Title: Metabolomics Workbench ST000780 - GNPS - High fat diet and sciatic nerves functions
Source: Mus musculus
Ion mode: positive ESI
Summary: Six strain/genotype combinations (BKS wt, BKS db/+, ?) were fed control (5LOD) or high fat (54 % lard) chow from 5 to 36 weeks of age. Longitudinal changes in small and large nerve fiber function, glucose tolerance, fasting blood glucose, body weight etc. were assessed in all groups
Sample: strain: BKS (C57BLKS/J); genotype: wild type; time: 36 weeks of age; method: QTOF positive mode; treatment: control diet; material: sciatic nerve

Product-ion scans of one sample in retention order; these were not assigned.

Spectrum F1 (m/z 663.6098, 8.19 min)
(646.5457, 54)
(628.5354, 48)
(362.2771, 23)
(361.2738, 19)
(342.3089, 100)
(341.3050, 99)
(288.2409, 19)
(287.2377, 20)
(270.2301, 11)
(269.2269, 12)
(204.1836, 5)
(203.1796, 9)

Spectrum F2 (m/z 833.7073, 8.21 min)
(833.7038, 100)
(816.6891, 57)
(815.6935, 7)
(671.6609, 3)
(654.6370, 74)
(636.6267, 33)
(184.0742, 27)

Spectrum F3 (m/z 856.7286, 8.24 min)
(856.7244, 100)
(838.7000, 75)
(798.6785, 4)
(780.6668, 16)
(694.6631, 4)
(677.6071, 5)
(676.6453, 25)
(675.6473, 6)
(659.5958, 15)
(658.6380, 20)
(657.6373, 6)
(656.6287, 3)
(646.6393, 3)
(618.6146, 8)
(395.3525, 5)
(339.2894, 4)
(265.2721, 3)
(264.2682, 5)

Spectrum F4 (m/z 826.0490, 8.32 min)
(807.6867, 100)
(664.6610, 6)
(663.6473, 5)
(645.6328, 39)
(644.6313, 5)
(630.6161, 5)
(627.6243, 13)
(264.2692, 5)
(263.2558, 8)
(262.2531, 13)

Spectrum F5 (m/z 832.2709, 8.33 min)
(814.6912, 36)
(813.6874, 100)
(689.6397, 6)
(669.6548, 5)
(652.6436, 7)
(651.6355, 28)
(650.6304, 13)
(649.6342, 9)
(634.6333, 8)
(633.6279, 25)
(632.6251, 15)
(631.6193, 9)
(621.6259, 4)
(266.2756, 6)
(265.2729, 13)
(264.2697, 10)
(185.0785, 4)
(184.0743, 25)

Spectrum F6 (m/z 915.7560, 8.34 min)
(915.7527, 56)
(857.6750, 14)
(828.6843, 27)
(816.6449, 17)
(810.6785, 100)
(648.6254, 38)
(632.6305, 5)
(630.6155, 28)
(618.6159, 6)
(264.2693, 8)

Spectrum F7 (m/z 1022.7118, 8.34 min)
(1022.7144, 100)
(828.6965, 20)
(827.7069, 2)
(810.6796, 18)
(648.6221, 7)
(630.6135, 3)
(195.0364, 39)
(184.0742, 2)
(116.9686, 2)

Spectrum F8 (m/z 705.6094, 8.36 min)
(688.5597, 34)
(600.5021, 90)
(599.4990, 11)
(564.5255, 10)
(420.2546, 6)
(419.2577, 5)
(410.3366, 11)
(409.3319, 15)
(408.3195, 61)
(407.3147, 54)
(406.2957, 7)
(405.3035, 11)
(266.2534, 6)
(265.2524, 6)
(264.2459, 4)
(184.0743, 12)
(155.0081, 7)
(59.0638, 100)

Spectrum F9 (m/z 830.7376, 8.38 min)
(827.9963, 6)
(813.6965, 37)
(812.6841, 72)
(795.6861, 67)
(668.6514, 100)
(650.6393, 80)
(649.6282, 7)
(633.6354, 24)
(632.6254, 26)
(631.6180, 6)
(615.6230, 7)
(265.2730, 8)
(264.2698, 11)
(184.0744, 61)

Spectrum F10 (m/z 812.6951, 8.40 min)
(812.6873, 16)
(796.9577, 7)
(796.7466, 8)
(796.5270, 9)
(796.2863, 5)
(795.8676, 6)
(794.6760, 100)
(792.1332, 4)
(650.6378, 16)
(632.6255, 77)
(616.6336, 13)
(614.6164, 41)
(602.6189, 12)
(368.3878, 6)
(282.2783, 8)
(264.2673, 22)
(252.2682, 7)

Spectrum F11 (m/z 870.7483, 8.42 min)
(870.7386, 100)
(867.9487, 2)
(812.6909, 12)
(794.6809, 42)
(650.6367, 3)
(632.6294, 19)
(614.6199, 5)
(264.2680, 5)
(184.0728, 3)
(59.0634, 6)

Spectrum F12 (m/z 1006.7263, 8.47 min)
(1006.7134, 100)
(812.6894, 18)
(794.6779, 40)
(650.6378, 3)
(632.6313, 15)
(614.6213, 4)
(264.2668, 3)
(195.0352, 27)

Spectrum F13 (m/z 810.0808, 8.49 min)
(792.6717, 69)
(751.5684, 5)
(750.5607, 6)
(669.6091, 44)
(648.6183, 6)
(630.6139, 32)
(618.6124, 4)
(612.6295, 6)
(605.5498, 33)
(578.5270, 6)
(544.3726, 6)
(493.3847, 6)
(421.3681, 29)
(419.3520, 100)
(392.3093, 8)
(392.2919, 35)
(390.2779, 7)
(367.3232, 4)
(341.3044, 35)
(339.2917, 31)
(265.2560, 7)
(264.2656, 21)
(262.2505, 4)
(184.0748, 5)

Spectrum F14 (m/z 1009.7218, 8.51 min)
(1009.7239, 19)
(815.6970, 100)
(184.0731, 13)

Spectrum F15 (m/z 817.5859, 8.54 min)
(815.0757, 10)
(799.6889, 10)
(655.6647, 21)
(654.6616, 10)
(653.6572, 7)
(637.6534, 13)
(636.6500, 7)
(635.6460, 6)
(186.0772, 14)
(185.0755, 38)
(184.0727, 100)
(124.9998, 5)

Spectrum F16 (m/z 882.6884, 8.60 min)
(882.6865, 100)
(872.6921, 1)
(871.7186, 1)
(871.6989, 2)
(870.6887, 7)
(864.7243, 13)
(823.5594, 5)
(720.6842, 2)
(702.6678, 7)
(686.6843, 1)
(684.6630, 5)
(672.6620, 1)
(425.3973, 1)
(320.3303, 1)
(184.0731, 12)

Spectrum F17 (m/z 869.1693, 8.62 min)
(869.1755, 40)
(867.6616, 73)
(866.6609, 100)
(865.8636, 5)
(850.7112, 6)
(848.6980, 10)
(845.6775, 72)
(844.6765, 79)
(834.6010, 12)
(833.5953, 13)
(809.5861, 13)
(808.5747, 9)
(807.5812, 10)
(710.6119, 4)
(709.6053, 6)
(688.6481, 6)
(685.6042, 10)
(684.5869, 7)
(683.5859, 9)
(663.6146, 7)
(184.0731, 96)

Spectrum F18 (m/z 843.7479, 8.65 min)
(826.7107, 40)
(825.6998, 21)
(808.6989, 56)
(663.6490, 6)
(646.6462, 23)
(645.6370, 5)
(628.6357, 7)
(264.2690, 7)
(185.0774, 6)
(184.0743, 100)

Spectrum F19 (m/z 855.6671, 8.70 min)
(845.6700, 4)
(844.6724, 100)
(807.5831, 13)
(714.6417, 26)
(683.5910, 9)
(184.0734, 29)

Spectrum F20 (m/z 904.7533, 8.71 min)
(846.6805, 100)
(845.6764, 13)
(184.0734, 8)

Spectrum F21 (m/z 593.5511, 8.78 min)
(593.5479, 100)
(575.5930, 37)
(253.2727, 7)
(252.2681, 12)

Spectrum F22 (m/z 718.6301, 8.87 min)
(718.6246, 100)
(701.6037, 67)
(701.5144, 6)
(700.5252, 6)
(683.5897, 33)
(603.5350, 32)
(577.5134, 46)
(417.3361, 37)
(399.3281, 3)
(389.3095, 4)
(369.3368, 3)
(343.3022, 13)
(341.3051, 41)
(339.2896, 54)
(313.2695, 3)
(283.2879, 4)
(282.2783, 67)
(184.0730, 14)

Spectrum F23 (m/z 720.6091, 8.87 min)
(720.6066, 100)
(703.6157, 2)
(703.5890, 4)
(703.5269, 2)
(685.5931, 2)
(647.5556, 2)
(615.5265, 2)
(605.5478, 31)
(601.5140, 35)
(579.5239, 2)
(423.3452, 24)
(421.3289, 27)
(407.3141, 2)
(341.2995, 1)
(263.2361, 2)
(184.0729, 4)

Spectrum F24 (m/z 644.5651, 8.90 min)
(627.5788, 5)
(609.5665, 100)
(608.5661, 14)
(607.5639, 9)
(343.3111, 22)
(342.3082, 30)
(341.3045, 18)

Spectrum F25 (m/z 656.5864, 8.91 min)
(656.5812, 100)
(647.5632, 7)
(579.5262, 7)
(551.5009, 42)
(411.3509, 4)
(383.3138, 73)
(369.2952, 5)
(355.2842, 9)

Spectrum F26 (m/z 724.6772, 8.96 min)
(724.6774, 100)
(664.5290, 8)
(324.2299, 3)
(323.2275, 3)
(100.1135, 42)
(83.0875, 2)

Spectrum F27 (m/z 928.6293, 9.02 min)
(928.6301, 4)
(870.6905, 100)
(868.6061, 15)
(184.0736, 8)

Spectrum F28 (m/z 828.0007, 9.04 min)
(810.6835, 37)
(809.6773, 99)
(792.6724, 30)
(783.5626, 11)
(782.5670, 12)
(768.6014, 5)
(761.6124, 4)
(761.5778, 11)
(760.6159, 7)
(760.5798, 12)
(723.4877, 4)
(712.6385, 7)
(686.6507, 8)
(664.6527, 6)
(648.6381, 10)
(647.6593, 7)
(647.6260, 13)
(630.6284, 8)
(630.6038, 23)
(629.6281, 4)
(629.5921, 9)
(617.6099, 7)
(612.6021, 6)
(265.2613, 8)
(264.2676, 18)
(184.0749, 100)

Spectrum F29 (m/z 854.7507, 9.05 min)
(851.9400, 4)
(836.7228, 95)
(835.6490, 6)
(814.6807, 4)
(813.6859, 6)
(811.6058, 14)
(795.5842, 4)
(713.6354, 29)
(691.6409, 6)
(674.6769, 31)
(656.6680, 13)
(588.4429, 4)
(292.3009, 7)
(278.2859, 6)
(184.0740, 100)

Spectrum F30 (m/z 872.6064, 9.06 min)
(869.9062, 41)
(608.4614, 12)
(504.3423, 4)
(185.1701, 6)
(185.0715, 8)
(184.9637, 7)
(184.8531, 6)
(184.0741, 100)
(125.0012, 10)
(86.0989, 4)

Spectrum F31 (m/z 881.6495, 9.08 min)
(873.7068, 86)
(872.7031, 100)
(184.0736, 16)

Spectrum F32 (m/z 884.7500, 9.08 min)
(874.7139, 50)
(873.7073, 100)
(872.7044, 65)
(866.7363, 54)
(837.6201, 6)
(836.6191, 14)
(835.6115, 9)
(712.6248, 8)
(711.6219, 7)
(704.6849, 20)
(686.6746, 20)
(320.3329, 5)
(184.0739, 91)

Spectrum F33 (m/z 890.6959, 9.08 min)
(886.7098, 26)
(885.7308, 13)
(884.7098, 19)
(874.6975, 22)
(873.7325, 89)
(872.7317, 19)
(872.7007, 25)
(859.6838, 12)
(858.7046, 12)
(855.7402, 100)
(837.7277, 10)
(836.6301, 16)
(835.6241, 10)
(832.6744, 40)
(705.6658, 39)
(704.6526, 10)
(693.6554, 15)
(691.6549, 25)
(619.5234, 17)
(601.5155, 12)
(593.5045, 10)
(591.5258, 10)
(577.5145, 10)
(575.4940, 83)
(573.4850, 31)
(504.3451, 12)
(339.2854, 14)
(184.0736, 32)

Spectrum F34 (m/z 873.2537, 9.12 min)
(870.9042, 5)
(869.9052, 5)
(185.0766, 10)
(184.0738, 100)
(125.0006, 7)

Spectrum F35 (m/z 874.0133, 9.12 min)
(870.9060, 21)
(609.4648, 5)
(185.0763, 30)
(184.9636, 5)
(184.0737, 100)
(125.0006, 9)

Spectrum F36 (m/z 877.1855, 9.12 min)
(877.1909, 30)
(873.7054, 83)
(872.7091, 49)
(859.6951, 45)
(858.6935, 54)
(836.6151, 8)
(835.6224, 8)
(821.6035, 6)
(697.6138, 7)
(692.6420, 5)
(691.6476, 23)
(690.6442, 8)
(689.6344, 7)
(609.4615, 5)
(187.0798, 6)
(186.0789, 28)
(185.0771, 37)
(184.0738, 100)

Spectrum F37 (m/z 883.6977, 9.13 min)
(883.6974, 15)
(873.7125, 6)
(872.7065, 100)
(835.6150, 13)
(711.6218, 9)
(184.0738, 13)

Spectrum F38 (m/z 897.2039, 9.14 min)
(897.2137, 31)
(895.6916, 74)
(894.6890, 100)
(873.7125, 67)
(872.7052, 77)
(862.6412, 11)
(861.6284, 8)
(838.6172, 6)
(837.6216, 54)
(836.6115, 13)
(835.6474, 4)
(835.6135, 15)
(737.6213, 5)
(713.6314, 33)
(712.6285, 14)
(711.6187, 23)
(691.6409, 9)
(689.6411, 11)
(184.0737, 63)
(146.9820, 8)

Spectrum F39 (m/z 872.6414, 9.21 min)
(869.9076, 42)
(608.4616, 12)
(504.3434, 4)
(185.0695, 7)
(184.9629, 7)
(184.8524, 5)
(184.0734, 100)
(125.0007, 10)
(86.0986, 4)

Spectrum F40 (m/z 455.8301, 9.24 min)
(455.8316, 33)
(407.3184, 20)
(339.2200, 8)
(321.2100, 100)

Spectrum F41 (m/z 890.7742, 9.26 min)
(890.7729, 65)
(873.7426, 12)
(855.7361, 100)
(837.7251, 6)
(832.6742, 5)
(705.6621, 6)
(603.5314, 8)
(601.5159, 29)
(599.5005, 12)
(577.5193, 6)
(575.5002, 26)
(573.4835, 44)

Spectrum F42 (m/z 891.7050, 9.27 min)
(874.7535, 8)
(873.7112, 5)
(872.7029, 22)
(856.7394, 100)
(851.5813, 7)
(838.7392, 6)
(833.6760, 4)
(824.5406, 4)
(750.5522, 5)
(708.0007, 4)
(707.4983, 17)
(689.6371, 19)
(604.5368, 5)
(602.5194, 18)
(601.5123, 10)
(600.5039, 10)
(599.5015, 4)
(590.4498, 34)
(576.5042, 17)
(575.5045, 8)
(574.4879, 24)
(573.4850, 12)
(504.3433, 33)

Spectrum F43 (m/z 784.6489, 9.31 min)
(784.6431, 100)
(766.6493, 33)
(696.5848, 6)
(622.6154, 2)
(604.6029, 13)
(590.4500, 19)
(586.5887, 6)
(504.3422, 7)
(395.3530, 2)
(337.2429, 4)
(321.2094, 5)
(264.2678, 8)
(184.0731, 6)

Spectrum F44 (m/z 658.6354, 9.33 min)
(640.6231, 100)
(360.3507, 15)

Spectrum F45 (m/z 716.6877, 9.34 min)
(716.6866, 100)
(601.5154, 6)
(575.5323, 1)
(575.5020, 5)
(378.2770, 2)
(339.2879, 6)
(59.0631, 30)

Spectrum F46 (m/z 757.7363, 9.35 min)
(757.7385, 100)
(740.6237, 2)
(739.6261, 10)
(739.5989, 2)
(697.6069, 2)
(697.5743, 4)
(675.6015, 3)
(675.5765, 8)
(603.5613, 3)
(577.5769, 9)
(576.5551, 2)
(437.3608, 2)
(367.3237, 5)
(339.2921, 2)
(338.2568, 4)
(337.2440, 5)
(265.2707, 2)
(264.2636, 2)
(184.0734, 5)
(100.1133, 30)
(83.0874, 2)
(55.0565, 2)

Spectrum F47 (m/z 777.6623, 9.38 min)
(777.6624, 100)
(717.5757, 4)
(662.6141, 73)
(605.5392, 4)
(592.5360, 5)
(59.0633, 12)

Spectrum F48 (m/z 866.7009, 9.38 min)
(849.7429, 32)
(844.6720, 6)
(838.6708, 6)
(837.6864, 12)
(831.7375, 34)
(808.5768, 5)
(807.5825, 59)
(683.5922, 37)
(681.5816, 11)
(661.6213, 6)
(661.5981, 4)
(593.5038, 5)
(577.5165, 100)
(575.5015, 92)
(551.5020, 22)
(549.4857, 70)
(547.4664, 9)
(521.4520, 14)
(477.4030, 5)
(465.3555, 8)
(439.3383, 6)
(184.0752, 7)

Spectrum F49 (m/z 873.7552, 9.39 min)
(870.9102, 27)
(609.4650, 5)
(185.0767, 36)
(184.9638, 5)
(184.0739, 100)
(125.0009, 8)

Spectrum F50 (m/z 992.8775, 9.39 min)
(974.8326, 100)
(548.5388, 15)
(530.5274, 6)
(264.2691, 8)

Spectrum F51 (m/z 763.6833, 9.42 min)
(746.6396, 21)
(604.5315, 7)
(602.5262, 29)
(578.5215, 8)
(576.5038, 100)
(575.5023, 32)
(574.4979, 11)
(574.4742, 10)
(573.4824, 8)
(550.4871, 11)
(548.4752, 71)
(547.4715, 29)
(546.4570, 7)
(522.4542, 15)
(521.4578, 8)
(520.4398, 23)
(519.4426, 8)
(518.4274, 14)
(492.4106, 73)
(491.4067, 39)
(490.3948, 26)
(489.3911, 18)
(466.3968, 52)
(465.3927, 37)
(464.3828, 36)
(463.3761, 30)
(185.0760, 12)
(184.0738, 40)
